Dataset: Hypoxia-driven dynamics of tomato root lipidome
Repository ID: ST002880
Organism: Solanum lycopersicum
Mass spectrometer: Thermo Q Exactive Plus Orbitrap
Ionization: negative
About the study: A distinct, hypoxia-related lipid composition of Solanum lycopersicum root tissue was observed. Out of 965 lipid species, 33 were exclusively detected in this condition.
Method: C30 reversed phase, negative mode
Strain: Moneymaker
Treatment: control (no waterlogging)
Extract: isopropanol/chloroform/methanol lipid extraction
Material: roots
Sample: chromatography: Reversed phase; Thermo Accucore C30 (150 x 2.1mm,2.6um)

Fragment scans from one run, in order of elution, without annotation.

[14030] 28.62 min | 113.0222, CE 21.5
[68.9942, 999]

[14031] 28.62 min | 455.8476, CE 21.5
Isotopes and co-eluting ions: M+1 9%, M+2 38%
[225.8852, 93]
[298.9604, 43]
[319.8725, 999]

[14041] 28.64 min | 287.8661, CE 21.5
[161.8886, 89]
[193.8161, 58]
[255.8759, 999]

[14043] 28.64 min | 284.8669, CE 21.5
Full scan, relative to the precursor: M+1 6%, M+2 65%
[112.9842, 202]
[158.8892, 110]
[252.8769, 999]

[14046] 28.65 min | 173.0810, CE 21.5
[59.0123, 78]
[61.9867, 111]
[76.9573, 102]
[78.9529, 124]
[111.0802, 696]
[112.9842, 281]
[129.0362, 44]
[129.8779, 416]
[145.0859, 63]
[173.0808, 999]

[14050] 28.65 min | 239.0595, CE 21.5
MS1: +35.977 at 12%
[58.9735, 50]
[91.0201, 51]
[102.9552, 187]
[112.9840, 89]
[164.8933, 66]
[195.1383, 322]
[202.2179, 60]
[206.8969, 143]
[206.9415, 173]
[207.8778, 152]
[223.0277, 999]

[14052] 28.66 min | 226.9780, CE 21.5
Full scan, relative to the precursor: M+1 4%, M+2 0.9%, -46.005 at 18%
[68.9942, 76]
[112.9841, 999]

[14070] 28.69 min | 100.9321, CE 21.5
[99.9242, 339]
[100.9245, 540]
[100.9321, 999]
[100.9445, 412]

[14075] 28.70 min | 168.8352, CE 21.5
[71.0090, 156]
[71.0487, 41]
[73.0761, 26]
[79.9942, 29]
[81.0204, 27]
[124.1328, 31]
[125.0594, 40]
[125.0957, 544]
[139.0613, 26]
[168.8352, 999]

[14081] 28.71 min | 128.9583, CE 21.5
[69.8778, 999]
[85.0279, 287]

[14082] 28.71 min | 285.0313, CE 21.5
[112.9841, 222]
[158.8895, 69]
[252.8768, 999]

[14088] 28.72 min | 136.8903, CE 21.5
[51.9292, 18]
[93.0329, 54]
[93.0441, 49]
[136.8904, 999]

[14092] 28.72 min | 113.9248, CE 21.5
[59.0486, 55]
[68.9942, 999]
[69.9976, 932]
[113.9248, 415]

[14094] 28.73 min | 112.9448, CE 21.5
[68.9942, 999]

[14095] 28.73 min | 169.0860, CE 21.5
[96.0229, 64]
[125.0958, 999]
[134.8640, 123]
[145.9632, 54]
[159.8250, 61]
[169.0862, 383]

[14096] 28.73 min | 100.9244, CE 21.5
[61.9999, 25]
[65.8839, 27]
[100.9244, 999]

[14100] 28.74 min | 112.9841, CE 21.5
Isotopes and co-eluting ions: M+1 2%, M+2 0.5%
[68.9942, 999]
[112.9842, 95]

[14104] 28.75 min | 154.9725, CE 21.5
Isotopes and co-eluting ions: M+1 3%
[58.9899, 118]
[60.9856, 271]
[68.9942, 165]
[112.9842, 999]

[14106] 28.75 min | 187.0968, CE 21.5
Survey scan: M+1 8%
[100.9322, 40]
[112.9805, 26]
[115.9195, 43]
[125.0958, 468]
[142.8972, 191]
[143.8979, 220]
[158.8920, 314]
[159.8927, 342]
[187.0966, 999]

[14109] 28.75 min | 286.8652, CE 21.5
[112.9843, 105]
[160.8875, 81]
[254.8752, 999]

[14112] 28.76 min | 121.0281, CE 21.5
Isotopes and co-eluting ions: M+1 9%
[51.6329, 24]
[52.1033, 27]
[52.1642, 28]
[57.4338, 25]
[69.6287, 417]
[94.0282, 35]
[97.2626, 28]
[97.2680, 40]
[106.7230, 27]
[121.0281, 999]

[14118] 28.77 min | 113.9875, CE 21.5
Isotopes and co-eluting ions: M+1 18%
[68.9942, 999]
[69.9975, 940]
[97.9299, 59]
[113.9874, 190]

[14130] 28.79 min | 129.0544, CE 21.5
[61.9869, 820]
[85.0279, 999]
[111.9601, 365]

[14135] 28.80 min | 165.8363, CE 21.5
[82.0378, 13]
[165.8362, 999]

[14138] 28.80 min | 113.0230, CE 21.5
[68.9942, 999]

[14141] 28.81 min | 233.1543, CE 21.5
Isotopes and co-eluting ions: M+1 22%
[69.9681, 86]
[69.9724, 90]
[83.0486, 27]
[112.9842, 83]
[138.9987, 180]
[139.0087, 23]
[157.8849, 17]
[159.8923, 21]
[188.9418, 38]
[200.9013, 25]
[200.9397, 37]
[201.8797, 19]
[201.9401, 51]
[233.1543, 999]

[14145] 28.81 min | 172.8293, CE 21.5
[52.0014, 23]
[59.0122, 49]
[76.9574, 75]
[78.9529, 82]
[101.8896, 21]
[111.0800, 302]
[112.9841, 128]
[128.8799, 36]
[129.8779, 64]
[172.8298, 999]

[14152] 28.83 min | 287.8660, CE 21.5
[161.8885, 86]
[255.8759, 999]

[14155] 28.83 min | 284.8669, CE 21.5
[112.9842, 181]
[158.8891, 88]
[252.8769, 999]

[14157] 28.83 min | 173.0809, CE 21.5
[59.0122, 94]
[61.9867, 129]
[76.9575, 95]
[78.9529, 90]
[111.0801, 526]
[112.9840, 271]
[120.0029, 48]
[128.8799, 89]
[129.8780, 322]
[173.0809, 999]

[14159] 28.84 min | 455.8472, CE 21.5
[112.9842, 58]
[225.8861, 73]
[273.8909, 42]
[319.8726, 999]

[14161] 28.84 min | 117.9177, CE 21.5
[99.9243, 999]
[100.9244, 134]
[117.9177, 276]

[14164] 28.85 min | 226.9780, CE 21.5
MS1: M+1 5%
[68.9942, 72]
[112.9842, 999]

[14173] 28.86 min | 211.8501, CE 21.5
[70.8855, 107]
[118.9229, 319]
[179.8583, 999]
[180.8584, 419]
[211.8483, 183]

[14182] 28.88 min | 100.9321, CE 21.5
[54.0634, 11]
[63.0426, 12]
[100.9320, 999]

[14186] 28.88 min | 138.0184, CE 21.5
[77.9319, 33]
[85.1024, 34]
[96.9586, 46]
[108.0203, 102]
[129.1739, 32]
[136.0027, 38]
[138.0184, 999]

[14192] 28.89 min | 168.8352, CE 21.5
[71.0487, 42]
[125.0958, 559]
[134.8648, 34]
[168.8351, 999]

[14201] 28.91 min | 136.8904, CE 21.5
[56.9958, 18]
[93.0329, 71]
[93.0441, 58]
[120.9991, 18]
[136.8904, 999]

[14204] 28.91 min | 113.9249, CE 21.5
[59.0487, 59]
[68.9942, 999]
[69.9975, 974]
[70.9542, 122]
[70.9580, 45]
[113.9248, 350]

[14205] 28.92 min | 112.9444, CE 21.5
[68.9942, 999]

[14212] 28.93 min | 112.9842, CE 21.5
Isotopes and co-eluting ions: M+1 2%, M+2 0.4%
[68.9942, 999]
[112.9842, 107]

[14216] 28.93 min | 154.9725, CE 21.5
[58.9899, 130]
[60.9856, 249]
[68.9942, 183]
[112.9841, 999]

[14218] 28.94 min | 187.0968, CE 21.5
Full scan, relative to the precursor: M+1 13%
[54.0050, 24]
[115.9192, 43]
[121.9779, 31]
[125.0958, 414]
[126.0991, 29]
[142.8969, 150]
[143.8979, 191]
[158.8919, 279]
[159.8928, 269]
[187.0967, 999]

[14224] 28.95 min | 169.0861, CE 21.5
[56.0204, 47]
[56.9403, 51]
[70.9184, 283]
[71.0486, 104]
[125.0957, 999]
[132.8659, 63]
[134.8641, 128]
[166.1871, 48]
[169.0862, 330]

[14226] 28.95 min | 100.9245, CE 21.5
[54.0745, 35]
[55.0580, 31]
[94.1215, 32]
[100.9245, 999]

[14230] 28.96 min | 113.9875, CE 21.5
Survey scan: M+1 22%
[68.9942, 999]
[69.9976, 883]
[97.9297, 52]
[113.9877, 167]

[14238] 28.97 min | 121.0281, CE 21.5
[52.0140, 25]
[54.2188, 26]
[55.9006, 24]
[56.3521, 31]
[69.6298, 396]
[97.2649, 38]
[121.0281, 999]

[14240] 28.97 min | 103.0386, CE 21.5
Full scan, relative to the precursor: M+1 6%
[57.0331, 999]
[59.0486, 263]
[61.9869, 173]
[103.0386, 159]

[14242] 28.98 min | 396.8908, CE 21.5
[79.0845, 49]
[112.9839, 57]
[181.0795, 53]
[302.9037, 628]
[314.7704, 58]
[337.6651, 54]
[341.2303, 53]
[341.2836, 62]
[341.4135, 68]
[348.0196, 58]
[396.8909, 999]

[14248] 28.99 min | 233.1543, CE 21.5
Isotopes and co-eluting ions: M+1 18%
[58.9503, 13]
[68.0771, 14]
[79.0266, 14]
[83.0486, 27]
[85.1172, 14]
[112.9842, 82]
[138.9987, 227]
[159.8926, 32]
[179.8798, 15]
[188.9424, 35]
[200.9394, 56]
[201.8791, 35]
[201.9402, 51]
[233.1543, 999]

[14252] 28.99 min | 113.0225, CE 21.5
[68.9942, 999]

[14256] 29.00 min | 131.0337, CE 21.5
[71.0734, 999]
[73.0284, 196]
[85.0646, 228]
[87.0435, 718]
[99.9240, 256]
[107.8446, 183]
[111.0626, 174]
[113.9248, 678]

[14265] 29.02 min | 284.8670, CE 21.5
[112.9841, 178]
[158.8891, 109]
[252.8770, 999]

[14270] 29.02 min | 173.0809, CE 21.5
[59.0123, 62]
[60.8941, 44]
[61.9868, 84]
[76.9574, 48]
[78.9530, 64]
[111.0801, 640]
[112.9844, 144]
[128.8802, 66]
[129.8779, 188]
[142.8632, 44]
[173.0809, 999]

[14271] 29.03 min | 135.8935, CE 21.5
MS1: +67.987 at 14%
[52.9908, 49]
[102.0950, 51]
[109.8474, 48]
[112.0417, 57]
[135.8935, 999]

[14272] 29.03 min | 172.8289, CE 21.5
[76.9573, 53]
[78.9531, 72]
[111.0801, 378]
[112.9840, 118]
[128.8800, 31]
[129.8779, 46]
[138.1765, 27]
[156.8932, 32]
[160.0955, 28]
[172.8297, 999]

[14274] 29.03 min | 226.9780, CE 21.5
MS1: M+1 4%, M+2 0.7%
[68.9942, 77]
[112.9842, 999]

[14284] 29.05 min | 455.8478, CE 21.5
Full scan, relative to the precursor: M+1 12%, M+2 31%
[69.6388, 368]
[225.8863, 58]
[319.8727, 999]

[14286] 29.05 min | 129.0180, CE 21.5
[67.1803, 97]
[69.8748, 249]
[69.8790, 999]
[85.0279, 178]
[99.9244, 141]

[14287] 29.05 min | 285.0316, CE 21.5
[112.9842, 184]
[158.8893, 105]
[252.8769, 999]

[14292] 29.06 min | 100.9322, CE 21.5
[57.0326, 17]
[95.8864, 16]
[100.9320, 999]

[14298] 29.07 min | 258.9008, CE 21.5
[99.9241, 46]
[164.8881, 333]
[200.8580, 999]

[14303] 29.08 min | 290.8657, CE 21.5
[164.8878, 77]
[258.8756, 999]
